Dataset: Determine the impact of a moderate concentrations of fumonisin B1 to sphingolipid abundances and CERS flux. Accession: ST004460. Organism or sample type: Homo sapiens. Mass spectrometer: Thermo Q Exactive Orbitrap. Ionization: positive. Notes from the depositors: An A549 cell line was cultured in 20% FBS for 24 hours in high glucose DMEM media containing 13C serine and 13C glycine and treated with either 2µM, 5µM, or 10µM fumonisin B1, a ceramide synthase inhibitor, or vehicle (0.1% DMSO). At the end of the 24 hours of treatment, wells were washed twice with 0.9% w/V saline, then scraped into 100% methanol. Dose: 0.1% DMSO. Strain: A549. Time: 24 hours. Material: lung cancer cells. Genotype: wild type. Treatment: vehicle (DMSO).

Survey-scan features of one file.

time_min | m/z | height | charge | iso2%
4.94 | 316.212 | 1.8e5 | - | -
4.96 | 360.238 | 3.8e5 | - | -
4.96 | 534.327 | 2.4e5 | - | -
4.97 | 515.850 | 2.0e5 | 2 | -
4.98 | 493.335 | 7.9e5 | 2 | -
4.98 | 320.207 | 4.5e5 | 1 | -
4.98 | 306.290 | 2.2e5 | - | -
4.99 | 352.269 | 1.8e6 | 1 | -
4.99 | 471.322 | 1.4e6 | 2 | -
4.99 | 401.251 | 1.0e6 | 1 | -
4.99 | 705.483 | 9.0e5 | - | -
4.99 | 516.209 | 8.2e5 | 1 | -
4.99 | 748.506 | 7.6e5 | 1 | -
4.99 | 577.356 | 6.0e5 | - | -
4.99 | 621.382 | 4.7e5 | 1 | -
4.99 | 385.747 | 3.5e5 | - | -
4.99 | 407.760 | 3.0e5 | - | -
4.99 | 429.774 | 3.0e5 | 2 | -
4.99 | 618.433 | 2.8e5 | 1 | -
4.99 | 637.356 | 2.2e5 | 1 | -
4.99 | 593.330 | 2.2e5 | 1 | -
4.99 | 451.787 | 2.2e5 | 2 | -
4.99 | 446.281 | 2.0e5 | - | -
4.99 | 599.338 | 1.9e5 | - | -
4.99 | 379.269 | 1.9e5 | - | -
4.99 | 555.312 | 1.8e5 | - | -
4.99 | 442.328 | 1.7e5 | - | -
4.99 | 709.435 | 1.6e5 | 1 | -
4.99 | 417.225 | 1.6e5 | - | -
5.02 | 363.734 | 2.7e5 | - | -
5.02 | 374.756 | 2.2e5 | 2 | -
5.03 | 529.378 | 1.7e6 | 1 | -
5.03 | 445.277 | 1.1e6 | - | -
5.03 | 489.304 | 9.3e5 | - | -
5.03 | 361.256 | 6.5e5 | 2 | -
5.03 | 665.408 | 3.0e5 | 1 | -
5.03 | 271.190 | 2.2e5 | - | -
5.03 | 461.251 | 2.2e5 | - | -
5.03 | 311.222 | 1.9e5 | - | -
5.03 | 345.191 | 1.8e5 | - | -
